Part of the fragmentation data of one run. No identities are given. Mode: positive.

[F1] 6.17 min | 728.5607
mz,intensity
337.269,100
184.070,60
339.288,53
318.301,37
316.319,31
340.286,28
437.196,21
338.278,20
307.300,20
589.558,18

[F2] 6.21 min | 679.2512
mz,intensity
365.135,100
337.102,50
366.138,26
338.110,17
367.144,8
339.109,7
184.074,6
363.184,6
368.153,6
361.274,6

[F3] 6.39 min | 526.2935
mz,intensity
184.072,100
185.075,33
339.287,22
186.076,12
385.271,7
481.234,6
340.292,6
155.011,5
98.985,5
341.294,4

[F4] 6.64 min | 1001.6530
mz,intensity
522.355,100
523.352,58
518.315,32
104.108,31
184.075,28
365.139,25
519.315,24
657.230,20
865.553,18
544.339,15

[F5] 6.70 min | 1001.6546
mz,intensity
522.355,100
184.073,35
523.359,34
104.108,9
544.338,9
504.359,7
524.359,5
524.283,5
365.126,4
366.139,4

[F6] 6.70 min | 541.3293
mz,intensity
485.262,100
146.981,32
240.097,11
339.289,10
184.073,10
393.292,7
486.258,5
372.185,5
340.290,5
241.096,4

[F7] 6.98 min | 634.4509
mz,intensity
133.085,100
247.205,46
165.090,39
177.111,39
335.126,39
184.072,35
291.233,27
349.272,26
581.246,24
365.132,21

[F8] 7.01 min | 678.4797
mz,intensity
291.230,100
133.086,71
221.134,45
264.267,41
177.112,36
184.074,35
247.203,34
661.458,30
678.477,29
104.109,27

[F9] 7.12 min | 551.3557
mz,intensity
551.354,100
184.073,64
104.105,23
532.380,10
271.315,7
125.000,6
294.948,6
478.338,6
239.180,5
270.315,5

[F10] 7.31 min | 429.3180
mz,intensity
429.319,100
174.150,35
297.274,27
144.079,26
324.324,26
369.294,18
295.194,15
168.081,14
341.193,14
311.295,14

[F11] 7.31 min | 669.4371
mz,intensity
204.084,100
138.054,76
186.072,58
366.134,54
630.619,48
631.633,36
367.141,34
144.065,32
168.066,30
126.056,27

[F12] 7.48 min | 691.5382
mz,intensity
184.071,100
550.518,46
185.075,18
552.530,17
376.245,16
551.519,13
553.535,10
226.084,7
340.223,6
259.239,6

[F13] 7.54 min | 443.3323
mz,intensity
443.334,100
184.076,9
191.124,6
297.226,6
98.100,6
377.225,6
299.125,6
337.206,5
133.064,5
202.170,5

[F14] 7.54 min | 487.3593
mz,intensity
487.361,100
298.293,15
464.352,15
343.180,14
371.210,12
429.787,11
156.174,11
270.131,11
254.282,11
199.147,9

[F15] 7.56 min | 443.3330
mz,intensity
443.332,100
184.075,17
135.053,11
91.056,11
424.442,11
159.077,10
233.190,10
338.205,10
241.263,9
108.096,9

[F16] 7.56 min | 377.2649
mz,intensity
179.042,100
333.146,96
287.249,90
117.071,89
182.088,86
124.048,85
121.066,84
264.127,82
341.213,82
93.070,79

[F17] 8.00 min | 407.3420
mz,intensity
407.339,100
184.073,24
264.267,10
331.218,5
111.048,4
227.185,4
314.204,4
107.075,4
110.016,4
245.148,4

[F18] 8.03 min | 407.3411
mz,intensity
407.341,100
184.071,19
264.265,17
125.001,9
321.209,4
131.033,4
360.254,4
107.083,4
304.189,4
129.077,4

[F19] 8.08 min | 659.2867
mz,intensity
659.286,100
520.503,52
267.121,51
323.181,36
268.125,26
434.191,19
527.306,19
133.085,18
343.203,18
265.266,17

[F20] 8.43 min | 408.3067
mz,intensity
184.072,100
148.106,24
222.109,24
134.093,23
250.168,21
264.266,21
262.254,18
164.105,17
121.104,15
98.985,14

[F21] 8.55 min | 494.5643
mz,intensity
494.565,100
492.397,24
184.072,19
248.126,16
348.734,16
460.817,16
133.128,16
328.245,16
447.313,16
130.163,15

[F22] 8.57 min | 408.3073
mz,intensity
184.072,100
250.174,32
178.115,17
264.269,16
109.105,15
186.078,15
283.258,15
104.113,12
368.393,12
221.182,12

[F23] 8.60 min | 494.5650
mz,intensity
494.563,100
226.254,14
110.074,11
492.456,10
133.091,9
130.084,9
135.120,9
255.251,9
109.077,9
296.301,9

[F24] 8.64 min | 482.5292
mz,intensity
482.529,100
258.277,27
215.055,16
259.275,15
254.283,15
111.117,15
379.413,14
480.516,13
201.081,13
464.519,13

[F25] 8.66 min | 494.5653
mz,intensity
494.565,100
492.401,27
159.081,11
164.112,11
254.255,11
432.378,11
155.105,10
228.195,10
253.069,10
277.290,10

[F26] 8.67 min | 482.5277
mz,intensity
482.530,100
254.280,26
425.353,25
240.234,21
435.497,17
209.235,16
467.389,15
226.245,15
464.529,15
153.089,14

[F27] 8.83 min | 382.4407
mz,intensity
382.440,100
161.076,26
159.119,25
184.082,19
103.055,19
335.167,16
133.101,14
185.047,14
99.090,14
137.056,14

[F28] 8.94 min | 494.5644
mz,intensity
494.565,100
492.402,31
184.077,14
109.100,10
202.043,10
135.080,10
144.098,9
242.283,9
109.067,8
342.187,8

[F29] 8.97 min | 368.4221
mz,intensity
368.427,100
324.325,22
184.070,20
112.111,13
121.105,13
343.236,13
185.072,13
189.123,12
365.761,12
95.086,11

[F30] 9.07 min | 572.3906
mz,intensity
572.391,100
248.127,37
266.137,31
133.084,17
181.043,14
288.328,11
152.148,10
202.126,10
95.091,10
513.384,10

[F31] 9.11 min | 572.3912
mz,intensity
572.389,100
266.135,55
248.130,44
460.261,36
513.373,22
267.141,19
512.369,19
527.340,17
202.131,15
184.067,15

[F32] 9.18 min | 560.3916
mz,intensity
560.393,100
197.079,52
448.262,50
500.369,47
558.382,41
236.127,28
386.230,28
446.251,27
179.067,20
388.242,19

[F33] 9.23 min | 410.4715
mz,intensity
410.472,100
109.103,9
264.265,7
132.082,7
214.254,7
186.224,7
265.267,7
373.339,7
132.103,6
166.115,6

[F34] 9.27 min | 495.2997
mz,intensity
495.300,100
254.248,22
272.262,10
133.087,10
270.280,10
244.261,9
309.325,8
132.100,8
149.131,8
264.262,7

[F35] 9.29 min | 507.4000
mz,intensity
254.279,100
507.403,83
447.380,82
492.551,74
282.317,60
286.312,55
258.274,47
387.354,38
254.246,33
448.382,29

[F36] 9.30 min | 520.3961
mz,intensity
254.249,100
520.395,54
417.255,19
459.353,18
517.311,18
150.030,16
361.190,15
518.564,14
255.248,14
276.120,13

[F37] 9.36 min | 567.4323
mz,intensity
248.128,100
266.137,65
425.397,31
202.123,21
267.141,18
249.127,18
426.400,17
230.116,12
394.403,11
220.128,9

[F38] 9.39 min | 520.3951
mz,intensity
254.246,100
520.398,84
255.249,16
256.255,15
250.137,15
354.976,15
478.561,14
184.069,13
296.141,13
225.131,12

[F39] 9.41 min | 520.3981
mz,intensity
254.246,100
520.397,65
267.152,14
191.106,12
250.138,11
255.288,10
256.306,9
296.138,8
221.108,7
459.349,7

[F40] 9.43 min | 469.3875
mz,intensity
469.387,100
269.250,23
244.259,22
226.250,21
166.088,21
241.213,16
245.263,15
254.282,15
451.523,13
227.253,12

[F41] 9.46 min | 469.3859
mz,intensity
469.384,100
322.347,24
226.251,24
270.252,18
326.300,17
241.222,16
244.262,16
269.247,12
295.317,12
272.218,12

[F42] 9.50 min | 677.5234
mz,intensity
536.503,100
313.273,44
537.510,35
538.516,35
279.079,18
364.258,18
314.274,16
109.109,15
675.510,15
149.024,13

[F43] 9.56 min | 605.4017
mz,intensity
605.402,100
322.163,62
225.074,37
323.168,26
545.373,19
434.285,18
276.158,17
493.276,14
207.065,13
546.392,11

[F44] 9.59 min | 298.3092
mz,intensity
298.307,100
280.291,10
98.096,10
107.087,9
296.281,9
282.298,9
151.106,8
112.119,8
196.200,8
95.084,7

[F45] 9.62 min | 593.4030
mz,intensity
593.404,100
591.385,78
213.076,45
185.079,33
533.381,26
104.108,25
184.072,23
211.061,23
534.394,20
479.262,16

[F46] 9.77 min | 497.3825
mz,intensity
181.049,100
495.575,78
494.564,64
272.222,35
153.055,32
167.035,26
254.284,25
268.298,25
286.317,21
495.355,18

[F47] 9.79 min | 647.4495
mz,intensity
647.450,100
587.425,26
644.606,23
132.101,20
125.133,19
418.333,19
469.451,18
252.286,18
137.112,17
125.086,17

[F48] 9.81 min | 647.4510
mz,intensity
647.448,100
589.476,42
587.441,37
298.256,17
345.220,17
528.333,17
535.316,17
153.158,16
307.130,16
124.088,16

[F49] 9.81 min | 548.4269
mz,intensity
282.279,100
548.429,48
487.378,36
283.282,30
267.159,17
492.554,13
363.181,12
375.274,11
109.098,11
211.056,11

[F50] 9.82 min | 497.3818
mz,intensity
181.047,100
494.566,30
495.563,27
109.066,25
254.283,22
153.060,17
258.280,15
135.048,14
170.110,13
478.477,12

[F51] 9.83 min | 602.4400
mz,intensity
602.439,100
225.074,59
207.066,20
600.423,17
490.319,15
281.134,15
545.381,12
494.274,10
243.085,9
226.077,8

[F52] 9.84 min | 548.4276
mz,intensity
282.278,100
548.429,89
487.384,35
283.283,26
364.174,16
427.351,16
284.259,15
419.241,15
490.399,15
488.383,14

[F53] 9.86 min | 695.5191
mz,intensity
320.147,100
184.072,44
321.148,25
338.155,11
377.210,10
376.215,9
256.129,9
302.138,7
292.151,7
284.127,7

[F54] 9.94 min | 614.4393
mz,intensity
614.438,100
177.088,16
502.313,14
612.526,7
264.268,6
558.357,6
133.093,6
265.268,6
221.081,6
175.084,5

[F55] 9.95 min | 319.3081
mz,intensity
319.307,100
123.091,50
122.085,22
137.109,18
109.077,18
121.107,15
135.088,14
149.111,14
123.128,13
126.039,13

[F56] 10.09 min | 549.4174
mz,intensity
549.414,100
322.199,100
267.151,71
282.278,68
283.273,66
488.418,53
488.368,51
547.450,49
487.372,48
489.391,48

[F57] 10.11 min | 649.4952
mz,intensity
649.498,100
647.448,81
587.423,42
406.223,33
304.144,26
378.232,25
647.612,25
589.481,25
647.554,19
286.143,19

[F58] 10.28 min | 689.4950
mz,intensity
689.492,100
687.543,37
184.071,33
323.290,24
355.069,23
687.606,22
687.496,15
98.068,15
371.096,15
223.062,14

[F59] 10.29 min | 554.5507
mz,intensity
554.550,100
311.293,78
270.278,62
312.296,34
271.280,19
551.629,10
372.349,10
283.264,8
375.357,7
492.546,7

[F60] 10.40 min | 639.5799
mz,intensity
279.113,100
639.581,58
225.076,30
271.205,25
211.055,23
193.047,20
253.070,18
223.051,17
335.175,15
197.079,14

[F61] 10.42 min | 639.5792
mz,intensity
639.578,100
279.112,73
211.057,72
225.074,57
335.179,41
215.143,35
253.068,24
223.049,23
336.176,23
309.131,19

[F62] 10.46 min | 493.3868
mz,intensity
381.261,100
493.384,55
382.268,29
491.301,29
269.133,22
268.293,22
242.283,19
135.118,16
240.264,15
142.093,13

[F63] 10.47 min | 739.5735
mz,intensity
308.149,100
184.072,72
269.099,48
251.091,46
306.132,31
683.497,31
309.153,22
381.229,20
185.077,20
739.565,19

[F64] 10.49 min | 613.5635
mz,intensity
613.565,100
124.088,16
325.316,15
336.328,14
299.204,11
335.337,10
489.478,10
609.862,10
319.327,10
315.293,9

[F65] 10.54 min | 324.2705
mz,intensity
324.269,100
163.113,9
156.094,9
135.087,9
282.305,9
150.023,9
294.143,9
247.153,8
99.017,8
112.018,7

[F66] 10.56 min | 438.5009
mz,intensity
438.499,100
244.260,26
151.147,15
121.105,15
267.123,14
242.249,14
128.934,13
142.100,13
123.042,12
256.261,12

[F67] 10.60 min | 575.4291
mz,intensity
575.429,100
463.302,43
517.420,12
573.473,9
518.437,5
253.182,5
247.088,4
464.301,4
403.282,4
165.131,4

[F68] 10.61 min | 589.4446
mz,intensity
589.444,100
587.544,86
529.428,61
531.466,61
587.465,50
325.315,46
310.309,36
471.415,31
308.297,26
265.173,24

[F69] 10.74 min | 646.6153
mz,intensity
264.266,100
262.252,45
282.275,23
608.421,21
646.624,21
252.263,20
265.270,19
263.256,15
644.602,14
585.499,13

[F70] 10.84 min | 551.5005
mz,intensity
264.265,100
270.277,41
252.266,37
282.274,32
311.295,26
111.115,10
181.046,10
298.307,10
548.564,7
283.258,6

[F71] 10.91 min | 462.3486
mz,intensity
462.349,100
151.150,16
242.279,16
121.099,15
173.134,15
440.327,14
207.213,14
291.110,13
367.364,13
409.344,13

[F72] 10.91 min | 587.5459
mz,intensity
587.549,100
306.273,91
585.454,80
529.449,68
308.297,59
323.311,51
469.428,48
531.478,45
283.187,39
118.088,30

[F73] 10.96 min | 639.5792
mz,intensity
639.581,100
124.084,14
466.534,11
169.189,10
225.084,10
502.494,10
158.153,9
520.532,9
333.314,9
636.676,8

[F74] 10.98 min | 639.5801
mz,intensity
639.578,100
637.486,17
637.614,16
235.094,15
619.658,14
268.302,12
270.311,11
636.570,10
172.076,10
261.256,10

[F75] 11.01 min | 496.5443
mz,intensity
496.544,100
494.562,74
494.523,65
244.263,53
272.294,46
422.399,33
268.299,19
286.308,19
254.284,17
308.324,17

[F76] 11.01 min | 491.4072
mz,intensity
491.407,100
254.243,86
489.517,65
242.285,60
130.166,53
155.048,51
447.342,51
489.407,51
301.136,48
210.165,46

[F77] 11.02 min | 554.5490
mz,intensity
554.548,100
270.278,61
311.292,46
271.279,25
298.305,19
551.628,16
268.300,15
551.592,13
137.135,12
121.107,12

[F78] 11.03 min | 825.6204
mz,intensity
184.071,100
467.535,13
822.616,11
822.663,10
822.543,9
124.092,9
450.881,9
320.194,9
781.583,9
164.003,8

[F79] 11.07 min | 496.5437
mz,intensity
494.563,100
496.545,48
272.294,36
254.284,26
493.556,20
244.260,18
422.395,17
95.087,16
282.307,14
107.092,12

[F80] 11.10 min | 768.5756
mz,intensity
184.072,100
164.007,58
768.567,32
709.514,23
710.521,19
279.085,16
146.981,14
707.495,11
554.399,11
336.143,10

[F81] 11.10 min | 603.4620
mz,intensity
603.467,100
543.435,70
406.301,47
545.457,43
124.085,40
111.115,33
601.515,33
544.469,32
543.475,31
317.214,29

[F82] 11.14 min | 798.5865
mz,intensity
184.072,100
798.588,36
185.076,17
253.072,9
164.007,8
656.568,7
162.829,6
655.575,6
590.558,5
186.188,5

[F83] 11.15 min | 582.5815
mz,intensity
582.588,100
298.313,65
311.291,53
299.308,36
511.380,33
520.584,33
268.298,26
264.267,24
282.311,24
165.113,23

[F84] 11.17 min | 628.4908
mz,intensity
560.501,100
561.505,38
571.463,20
562.505,10
464.528,9
344.327,7
263.284,6
95.091,6
430.085,6
331.331,6

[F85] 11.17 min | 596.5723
mz,intensity
311.291,100
264.266,26
593.498,13
124.081,11
286.308,11
200.008,11
317.203,11
312.295,10
594.535,10
303.275,10

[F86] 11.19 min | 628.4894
mz,intensity
560.501,100
561.503,45
571.463,9
416.332,8
326.292,7
124.087,7
255.244,7
195.100,7
264.263,7
126.136,6

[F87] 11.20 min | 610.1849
mz,intensity
355.068,100
356.070,32
299.063,26
221.080,25
239.092,24
222.085,22
147.065,19
267.002,16
240.098,14
285.010,14

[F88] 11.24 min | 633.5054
mz,intensity
633.503,100
631.488,97
571.469,25
268.297,22
513.466,22
631.582,20
573.481,19
351.173,17
562.517,16
630.567,16

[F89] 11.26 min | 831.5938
mz,intensity
166.096,100
831.599,71
184.072,39
167.099,32
124.090,30
361.270,21
168.107,14
307.077,12
371.095,12
827.767,11

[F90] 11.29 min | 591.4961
mz,intensity
591.499,100
531.470,31
589.470,28
325.321,24
308.293,15
529.452,15
309.295,13
277.254,12
264.275,12
121.064,12

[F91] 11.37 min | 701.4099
mz,intensity
701.410,100
184.073,39
340.295,31
339.289,29
279.276,27
253.067,23
209.074,17
563.538,16
462.287,15
562.517,14

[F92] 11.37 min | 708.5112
mz,intensity
607.394,100
663.452,90
551.329,69
608.391,60
706.553,52
705.537,52
664.457,49
496.273,30
552.329,25
706.627,22

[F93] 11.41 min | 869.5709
mz,intensity
207.123,100
208.107,41
209.106,40
150.066,11
210.108,11
208.890,9
206.128,7
686.428,7
867.649,7
124.086,6

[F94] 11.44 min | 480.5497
mz,intensity
480.550,100
254.284,5
256.299,4
464.510,3
270.315,3
271.315,3
352.882,2
478.540,2
449.479,2
312.329,2

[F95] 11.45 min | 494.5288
mz,intensity
494.530,100
492.546,53
254.281,16
268.297,8
450.504,8
282.311,7
124.096,6
272.879,6
214.254,6
125.017,6

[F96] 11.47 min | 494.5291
mz,intensity
494.528,100
492.549,73
244.258,9
255.296,8
254.283,8
479.531,8
478.525,7
109.102,6
145.114,6
290.303,6

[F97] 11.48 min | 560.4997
mz,intensity
560.499,100
558.554,22
558.510,9
306.281,6
286.303,6
307.279,5
299.300,5
516.519,5
557.577,5
282.277,5

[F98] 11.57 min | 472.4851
mz,intensity
472.485,100
470.376,51
469.535,13
368.209,12
470.422,12
306.110,11
163.075,10
208.138,10
270.153,10
105.068,10

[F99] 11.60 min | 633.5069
mz,intensity
633.511,100
631.498,71
268.300,49
571.465,47
573.484,44
269.298,40
572.473,31
573.518,26
124.087,22
574.495,20

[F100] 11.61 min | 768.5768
mz,intensity
184.073,100
164.007,85
627.534,28
709.513,23
286.311,22
146.981,22
765.606,20
710.544,17
185.071,17
186.080,17

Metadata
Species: Homo sapiens
MS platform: maXis
Sample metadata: material: cystic fibrosis sputum; clinical group: cystic fibrosis; treatment: culture in medium at set pH; dose: pH 5.5
Project: WinCF pH Experiment Dec 2015
MassIVE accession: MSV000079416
